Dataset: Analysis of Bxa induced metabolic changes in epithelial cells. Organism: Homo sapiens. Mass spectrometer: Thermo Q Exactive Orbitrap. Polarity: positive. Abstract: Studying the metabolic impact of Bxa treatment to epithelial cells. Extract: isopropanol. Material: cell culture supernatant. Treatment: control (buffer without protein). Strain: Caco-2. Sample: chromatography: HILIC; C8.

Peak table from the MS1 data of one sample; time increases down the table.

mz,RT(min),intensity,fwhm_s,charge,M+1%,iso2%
483.409,4.10,3.5e4,45,-,-,-
160.043,4.11,1.1e5,2,-,-,-
512.416,4.12,6.5e4,36,-,-,-
656.070,4.12,3.0e4,39,-,-,-
421.550,4.12,1.9e4,12,-,-,-
335.106,4.12,1.6e5,6,1,17,-
196.126,4.13,3.2e4,12,-,-,-
169.036,4.14,1.2e5,2,-,-,-
385.150,4.14,2.4e4,23,-,-,-
179.045,4.14,1.8e4,6,-,-,-
176.071,4.15,1.3e5,4,1,10,-
386.147,4.15,8.8e4,25,1,14,-
470.559,4.15,1.9e4,36,-,-,-
472.556,4.16,3.2e4,44,-,-,-
391.054,4.17,1.8e5,45,-,-,-
217.105,4.17,3.2e4,12,-,-,-
163.133,4.18,8.2e4,99,-,-,-
419.553,4.18,4.4e4,40,-,-,-
501.055,4.18,1.5e5,52,-,-,-
393.051,4.20,1.7e5,48,-,-,-
721.056,4.20,8.1e4,62,-,-,-
420.551,4.20,2.9e4,37,-,-,-
505.049,4.20,2.6e4,41,-,-,-
79.452,4.20,2.0e4,64,-,-,-
605.064,4.20,8.2e4,45,-,-,-
79.008,4.20,3.1e4,62,-,-,-
79.451,4.20,3.0e4,61,-,-,-
558.052,4.20,1.8e4,47,-,-,-
395.048,4.21,8.7e4,47,-,-,-
443.058,4.21,1.7e4,19,-,-,-
570.458,4.21,9.8e4,34,-,-,-
513.420,4.21,2.1e4,33,-,-,-
557.446,4.21,1.9e4,23,-,-,-
328.141,4.22,3.1e4,10,-,-,-
720.020,4.22,1.7e4,30,-,-,-
444.057,4.23,2.0e5,59,-,-,-
474.553,4.23,2.1e4,30,-,-,-
158.027,4.24,7.0e4,2,-,-,-
556.442,4.24,5.7e4,32,-,-,-
584.474,4.24,3.6e4,28,-,-,-
166.097,4.24,2.6e4,46,-,-,-
497.061,4.24,1.5e5,51,-,-,-
471.557,4.24,2.9e4,36,-,-,-
503.052,4.25,7.3e4,51,-,-,-
344.042,4.25,5.8e4,56,-,-,-
707.076,4.25,1.4e5,62,-,-,-
495.063,4.25,5.4e4,49,-,-,-
718.059,4.25,3.7e4,52,-,-,-
79.008,4.25,2.2e4,66,-,-,-
551.062,4.26,1.3e5,49,-,-,-
418.554,4.26,4.2e4,39,-,-,-
571.462,4.26,3.4e4,31,-,-,-
718.023,4.26,1.9e4,53,-,-,-
153.041,4.27,4.7e4,11,-,-,-
290.002,4.27,1.8e4,52,-,-,-
448.051,4.27,1.4e5,48,1,10,-
158.027,4.27,6.8e4,2,-,-,-
366.549,4.27,5.2e4,44,-,-,-
397.045,4.27,2.8e4,45,-,-,-
473.554,4.28,2.7e4,41,-,-,-
71.037,4.28,3.0e4,38,-,-,-
557.053,4.28,2.5e4,39,-,-,-
291.038,4.28,2.0e4,42,-,-,-
389.057,4.29,7.3e4,46,-,-,-
628.500,4.29,2.8e4,22,-,-,-
79.230,4.29,2.5e4,60,-,-,-
614.484,4.29,7.2e4,26,1,39,-
710.071,4.29,5.5e4,60,-,-,-
712.069,4.30,1.3e5,55,-,-,-
353.048,4.30,3.0e4,33,-,-,-
134.045,4.30,2.2e4,5,-,-,-
313.546,4.30,2.1e4,30,-,-,-
196.170,4.31,1.4e5,26,-,-,-
442.060,4.31,7.1e4,49,-,-,-
296.135,4.31,3.1e4,9,-,-,-
158.045,4.31,2.9e4,4,-,-,-
450.048,4.31,5.2e4,51,-,-,-
445.056,4.31,4.8e4,38,-,-,-
172.956,4.31,1.8e4,5,-,-,-
176.055,4.32,5.8e4,4,-,-,-
549.065,4.32,2.9e4,23,-,-,-
79.229,4.33,3.7e4,62,-,-,-
553.558,4.33,1.8e4,35,-,-,-
604.066,4.33,2.3e4,22,-,-,-
528.180,4.34,5.7e4,6,1,30,-
181.038,4.35,1.3e5,53,-,-,-
554.058,4.35,1.9e5,48,1,50,-
714.066,4.35,1.5e5,50,-,-,-
365.551,4.35,6.6e4,41,-,-,-
606.063,4.35,3.6e4,33,-,-,-
312.547,4.35,3.1e4,32,-,-,-
289.041,4.36,1.2e5,58,-,-,-
550.064,4.36,9.9e4,50,-,-,-
417.556,4.36,3.0e4,39,-,-,-
341.046,4.36,3.6e4,44,-,-,-
288.299,4.36,2.5e4,11,-,-,-
310.550,4.36,2.1e4,19,-,-,-
554.557,4.36,1.7e4,17,-,-,-
556.055,4.37,7.5e4,46,-,-,-
600.469,4.37,4.8e4,34,-,-,-
644.495,4.37,3.2e4,28,1,44,-
367.548,4.37,2.8e4,39,-,-,-
394.049,4.37,1.9e4,35,-,-,-
363.554,4.37,3.0e4,31,-,-,-
158.027,4.38,8.9e4,7,-,-,-
364.552,4.38,4.6e4,43,-,-,-
553.059,4.39,2.0e5,51,-,-,-
88.064,4.39,3.1e4,43,-,-,-
608.060,4.39,2.5e4,32,-,-,-
716.062,4.39,8.9e4,56,-,-,-
337.052,4.39,4.4e4,41,-,-,-
723.053,4.39,2.3e4,49,-,-,-
447.053,4.40,4.6e4,37,-,-,-
288.280,4.40,3.1e4,11,-,-,-
230.047,4.40,6.8e4,47,-,-,-
194.070,4.40,3.4e4,39,-,-,-
311.549,4.40,3.2e4,35,-,-,-
392.052,4.41,3.1e4,42,-,-,-
288.299,4.41,2.6e4,8,-,-,-
659.514,4.41,2.0e4,25,-,-,-
658.511,4.43,4.5e4,28,-,-,-
243.098,4.43,2.1e4,10,-,-,-
158.027,4.44,1.0e5,6,-,-,-
130.159,4.44,8.6e4,18,-,-,-
339.049,4.44,8.4e4,41,-,-,-
309.116,4.45,2.4e4,3,-,-,-
232.044,4.46,8.8e4,47,-,-,-
550.629,4.47,2.2e4,22,-,-,-
309.137,4.47,2.3e4,2,-,-,-
325.113,4.48,2.1e4,3,-,-,-
130.159,4.48,8.0e4,2,-,-,-
307.111,4.48,7.6e4,13,-,-,-
288.280,4.48,3.4e4,7,-,-,-
312.126,4.48,3.1e4,12,-,-,-
331.109,4.48,2.0e4,10,-,-,-
326.125,4.49,7.4e4,13,1,9,-
158.027,4.51,1.1e5,2,-,-,-
324.138,4.51,8.5e4,13,1,19,-
361.080,4.51,3.5e4,11,-,-,-
231.149,4.51,9.5e4,13,1,14,-
139.050,4.51,7.1e4,8,-,-,-
230.141,4.51,2.4e4,11,-,-,-
327.118,4.51,2.1e4,13,-,-,-
322.122,4.52,2.1e4,13,-,-,-
359.083,4.52,8.8e4,11,1,20,-
343.088,4.53,1.6e5,13,1,17,31
288.280,4.53,5.1e4,7,-,-,-
178.086,4.53,4.3e4,13,-,-,-
325.102,4.53,6.7e4,13,1,18,-
652.516,4.53,2.8e4,11,1,48,-
158.027,4.54,1.2e5,2,-,-,-
130.159,4.54,1.0e5,3,-,-,-
368.164,4.54,3.8e4,13,-,-,-
257.059,4.54,1.9e4,9,-,-,-
309.138,4.56,2.4e4,6,-,-,-
210.097,4.56,2.3e4,13,-,-,-
316.332,4.56,2.0e4,5,-,-,-
130.159,4.57,1.1e5,2,-,-,-
311.133,4.57,2.7e4,5,-,-,-
309.118,4.57,1.8e4,2,-,-,-
182.081,4.59,9.4e4,5,1,13,-
137.046,4.60,3.9e4,8,-,-,-
158.027,4.60,1.3e5,6,-,-,-
288.299,4.60,5.5e4,13,1,18,-
130.159,4.61,1.2e5,3,-,-,-
174.055,4.61,3.8e4,6,1,12,-
702.537,4.63,3.1e4,28,1,43,-
393.320,4.63,2.0e4,9,-,-,-
420.348,4.64,3.4e4,8,-,-,-
288.280,4.64,6.4e4,5,-,-,-
198.185,4.65,1.9e5,5,-,-,-
392.316,4.65,8.3e4,12,-,-,-
316.310,4.65,2.0e4,3,-,-,-
316.332,4.65,2.4e4,5,-,-,-
334.311,4.65,1.7e4,12,1,29,-
378.149,4.67,3.9e4,9,-,-,-
344.316,4.67,2.8e4,13,-,-,-
317.288,4.67,1.9e4,8,-,-,-
130.159,4.67,1.5e5,3,-,-,-
234.041,4.68,4.2e4,44,-,-,-
314.306,4.68,3.2e4,15,-,-,-
286.274,4.68,8.4e4,15,1,19,-
316.332,4.68,3.0e4,6,-,-,-
258.064,4.68,1.8e4,12,-,-,-
260.165,4.69,4.6e4,19,-,-,-
102.128,4.69,5.6e4,16,-,-,-
225.160,4.69,3.8e4,12,1,18,-
196.067,4.69,3.2e4,39,-,-,-
344.353,4.69,2.0e4,9,-,-,-
186.222,4.70,5.0e4,15,1,15,-
130.159,4.71,1.8e5,3,-,-,-
272.295,4.71,7.2e4,10,1,18,-
258.279,4.71,2.4e4,13,1,23,-
402.358,4.71,1.8e4,8,1,33,-
239.149,4.71,1.0e5,11,1,11,-
284.331,4.71,2.5e4,10,-,-,-
302.269,4.71,2.2e4,9,-,-,-
244.264,4.72,1.8e5,9,1,16,-
89.507,4.72,7.1e4,2,-,-,-
276.075,4.72,6.6e4,8,1,7,-
